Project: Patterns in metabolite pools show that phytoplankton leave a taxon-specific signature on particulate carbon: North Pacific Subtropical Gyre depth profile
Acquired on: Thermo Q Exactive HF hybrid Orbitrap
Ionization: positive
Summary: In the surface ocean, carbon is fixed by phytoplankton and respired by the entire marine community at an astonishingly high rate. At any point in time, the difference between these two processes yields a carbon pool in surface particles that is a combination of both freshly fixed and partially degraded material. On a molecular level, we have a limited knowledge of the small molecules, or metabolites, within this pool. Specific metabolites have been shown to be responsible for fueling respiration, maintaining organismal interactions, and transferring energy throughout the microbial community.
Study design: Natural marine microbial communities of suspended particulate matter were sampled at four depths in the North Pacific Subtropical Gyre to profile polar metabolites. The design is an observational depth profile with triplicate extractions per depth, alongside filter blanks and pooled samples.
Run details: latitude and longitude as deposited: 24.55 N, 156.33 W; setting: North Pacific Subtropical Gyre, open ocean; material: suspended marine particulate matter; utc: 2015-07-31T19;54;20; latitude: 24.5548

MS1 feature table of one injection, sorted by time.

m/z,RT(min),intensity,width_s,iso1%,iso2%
212.089,0.73,4.7e5,2,-,-
366.868,0.73,4.5e5,2,-,-
472.810,0.73,4.2e5,2,-,-
234.894,0.73,4.2e5,2,-,-
396.808,0.73,3.7e5,3,-,-
346.863,0.73,3.4e5,2,-,-
358.843,0.73,3.1e5,1,-,-
153.058,0.73,2.8e5,2,-,-
139.037,0.74,7.6e5,2,-,-
198.110,0.74,7.5e5,2,-,-
376.896,0.74,7.4e5,2,-,-
280.891,0.74,6.7e5,3,-,-
404.840,0.74,6.5e5,2,-,-
414.869,0.74,6.4e5,2,-,-
584.793,0.74,6.2e5,2,-,-
548.829,0.74,5.9e5,1,-,-
324.886,0.74,5.9e5,2,-,-
356.910,0.74,5.6e5,2,-,-
606.788,0.74,5.4e5,1,-,-
338.849,0.74,5.3e5,2,-,-
592.825,0.74,5.3e5,1,-,-
406.837,0.74,5.2e5,2,-,-
164.128,0.74,5.0e5,2,-,-
614.819,0.74,5.0e5,1,-,-
386.925,0.74,4.9e5,2,-,-
177.135,0.74,4.9e5,2,-,-
468.876,0.74,4.6e5,1,-,-
472.827,0.74,4.4e5,2,-,-
594.822,0.74,4.2e5,1,-,-
193.053,0.74,4.1e5,3,-,-
444.884,0.74,4.1e5,2,-,-
348.878,0.74,4.0e5,2,-,-
165.064,0.74,3.8e5,3,-,-
460.862,0.74,3.8e5,1,-,-
652.781,0.74,3.8e5,1,-,-
236.998,0.74,3.7e5,2,-,-
434.855,0.74,3.6e5,2,-,-
650.784,0.74,3.5e5,1,-,-
450.833,0.74,3.5e5,2,-,-
378.894,0.74,3.4e5,2,-,-
502.843,0.74,3.3e5,1,-,-
464.795,0.74,3.2e5,2,-,-
394.871,0.74,2.9e5,2,-,-
107.053,0.74,2.6e5,2,-,-
239.162,0.74,2.6e5,5,-,-
436.852,0.74,2.5e5,2,-,-
504.839,0.74,2.5e5,1,-,-
290.867,0.74,2.4e5,4,-,-
522.754,0.74,2.3e5,2,-,-
494.810,0.74,2.3e5,2,-,-
224.972,0.74,1.7e5,2,-,-
307.954,0.74,7.2e5,2,-,-
334.915,0.74,7.1e5,2,-,-
392.874,0.74,6.5e5,2,-,-
257.977,0.74,5.0e5,2,-,-
310.906,0.74,4.8e5,2,-,-
402.903,0.74,4.5e5,1,-,-
152.947,0.74,4.2e5,3,-,-
212.903,0.74,3.5e5,2,-,-
200.987,0.74,3.3e5,2,-,-
124.038,0.74,2.6e5,9,-,-
369.127,0.74,2.4e5,1,-,-
223.989,0.74,2.2e5,2,-,-
116.002,0.75,7.4e5,5,-,-
267.095,0.75,7.0e5,2,-,-
239.967,0.75,6.9e5,2,-,-
269.106,0.75,6.6e5,4,-,-
297.926,0.75,5.8e5,3,-,-
347.145,0.75,5.7e5,2,-,-
255.944,0.75,3.7e5,2,-,-
145.061,0.75,3.6e5,2,-,-
314.858,0.75,3.0e5,3,-,-
174.113,0.75,2.8e5,3,-,-
296.971,0.75,2.8e5,2,-,-
191.074,0.75,2.7e5,2,-,-
299.923,0.75,2.5e5,2,-,-
316.855,0.75,2.4e5,3,-,-
384.842,0.75,2.3e5,2,-,-
326.884,0.75,2.1e5,1,-,-
119.084,0.75,1.7e5,2,-,-
222.726,0.75,1.7e5,7,-,-
175.119,0.75,7.2e5,3,-,-
193.131,0.75,5.8e5,4,-,-
161.030,0.75,5.6e5,1,-,-
171.006,0.75,4.8e5,3,-,-
102.971,0.75,4.5e5,5,-,-
348.020,0.75,4.5e5,1,-,-
173.079,0.75,4.5e5,4,-,-
182.058,0.75,4.2e5,3,-,-
157.084,0.75,3.5e5,4,-,-
188.128,0.75,2.4e5,2,-,-
247.949,0.75,2.4e5,5,-,-
196.004,0.75,2.3e5,2,-,-
286.942,0.75,2.1e5,4,-,-
270.965,0.76,6.8e5,6,-,-
209.085,0.76,4.6e5,3,-,-
311.122,0.76,3.5e5,3,-,-
99.532,0.76,3.0e5,4,-,-
180.574,0.76,2.8e5,5,-,-
176.554,0.76,2.6e5,11,-,-
130.087,0.76,5.8e5,3,-,-
130.602,0.76,4.4e5,2,-,-
116.048,0.76,3.0e5,1,-,-
274.188,0.76,2.9e5,1,-,-
102.533,0.76,2.1e5,5,-,-
140.021,0.76,1.9e5,4,-,-
207.069,0.77,6.8e5,2,-,-
273.095,0.77,6.7e5,4,-,-
179.005,0.77,6.5e5,3,-,-
351.117,0.77,6.2e5,1,-,-
147.113,0.77,4.6e5,3,-,-
231.971,0.77,3.6e5,6,-,-
148.061,0.77,3.3e5,4,-,-
373.099,0.77,2.9e5,1,-,-
101.108,0.77,2.7e5,2,-,-
158.081,0.77,2.5e5,2,-,-
216.123,0.77,2.5e5,1,-,-
368.805,0.77,2.0e5,3,-,-
91.028,0.77,2.0e5,4,-,-
264.047,0.77,1.7e5,2,-,-
372.799,0.77,1.7e5,2,-,-
291.069,0.77,1.6e5,2,-,-
224.877,0.77,1.6e5,8,-,-
182.068,0.77,7.2e5,5,-,-
170.118,0.77,7.0e5,2,-,-
193.063,0.77,5.7e5,5,-,-
314.780,0.77,5.2e5,2,-,-
222.879,0.77,5.0e5,9,-,-
116.107,0.77,4.5e5,2,-,-
223.064,0.77,4.4e5,2,-,-
252.046,0.77,4.3e5,4,-,-
120.066,0.77,3.9e5,3,-,-
142.035,0.77,3.9e5,2,-,-
95.546,0.77,3.6e5,6,-,-
130.134,0.77,3.5e5,3,-,-
171.044,0.77,3.5e5,5,-,-
316.777,0.77,3.4e5,7,-,-
339.069,0.77,3.2e5,3,-,-
198.011,0.77,3.0e5,5,-,-
145.097,0.77,2.9e5,4,-,-
143.118,0.77,2.9e5,2,-,-
215.089,0.77,2.8e5,4,-,-
218.139,0.77,2.7e5,2,-,-
170.047,0.77,2.6e5,5,-,-
167.549,0.77,2.5e5,5,-,-
159.560,0.77,2.3e5,4,-,-
200.859,0.77,2.3e5,7,-,-
233.969,0.77,2.2e5,3,-,-
290.848,0.77,2.0e5,2,-,-
141.065,0.77,1.8e5,2,-,-
217.069,0.77,1.7e5,4,-,-
197.090,0.77,1.7e5,2,-,-
99.044,0.77,1.6e5,2,-,-
340.794,0.77,1.5e5,1,-,-
104.071,0.78,7.4e5,4,-,-
129.103,0.78,7.4e5,3,-,-
291.105,0.78,7.3e5,4,-,-
148.097,0.78,6.0e5,3,-,-
113.108,0.78,5.6e5,2,-,-
181.072,0.78,4.9e5,7,-,-
207.171,0.78,4.7e5,3,-,-
205.119,0.78,4.0e5,1,-,-
219.171,0.78,3.7e5,3,-,-
133.097,0.78,3.7e5,6,-,-
302.814,0.78,3.6e5,3,-,-
131.118,0.78,3.3e5,2,-,-
120.102,0.78,3.0e5,2,-,-
278.901,0.78,2.9e5,5,-,-
280.838,0.78,2.8e5,8,-,-
278.027,0.78,2.7e5,8,-,-
333.130,0.78,2.5e5,4,-,-
141.102,0.78,2.4e5,2,-,-
215.897,0.78,2.4e5,7,-,-
156.113,0.78,2.3e5,4,-,-
114.040,0.78,2.3e5,2,-,-
273.916,0.78,2.3e5,4,-,-
98.061,0.78,2.1e5,8,-,-
282.835,0.78,1.9e5,7,-,-
428.760,0.78,1.9e5,2,-,-
144.113,0.78,1.9e5,6,-,-
149.092,0.78,1.8e5,2,-,-
158.129,0.78,1.8e5,3,-,-
358.776,0.78,1.8e5,2,-,-
155.067,0.78,1.8e5,2,-,-
336.860,0.78,1.8e5,2,-,-
191.054,0.78,1.7e5,2,-,-
225.926,0.78,1.6e5,2,-,-
231.875,0.78,1.6e5,6,-,-
166.054,0.78,7.5e5,3,-,-
219.134,0.78,7.1e5,2,-,-
161.014,0.78,6.9e5,7,-,-
246.956,0.78,6.2e5,7,22,-
113.071,0.78,6.0e5,7,-,-
246.145,0.78,5.5e5,3,-,-
260.936,0.78,4.0e5,6,-,-
432.173,0.78,3.4e5,1,-,-
360.773,0.78,3.1e5,3,-,-
300.817,0.78,2.7e5,2,-,-
217.894,0.78,2.7e5,7,-,-
275.853,0.78,2.7e5,6,-,-
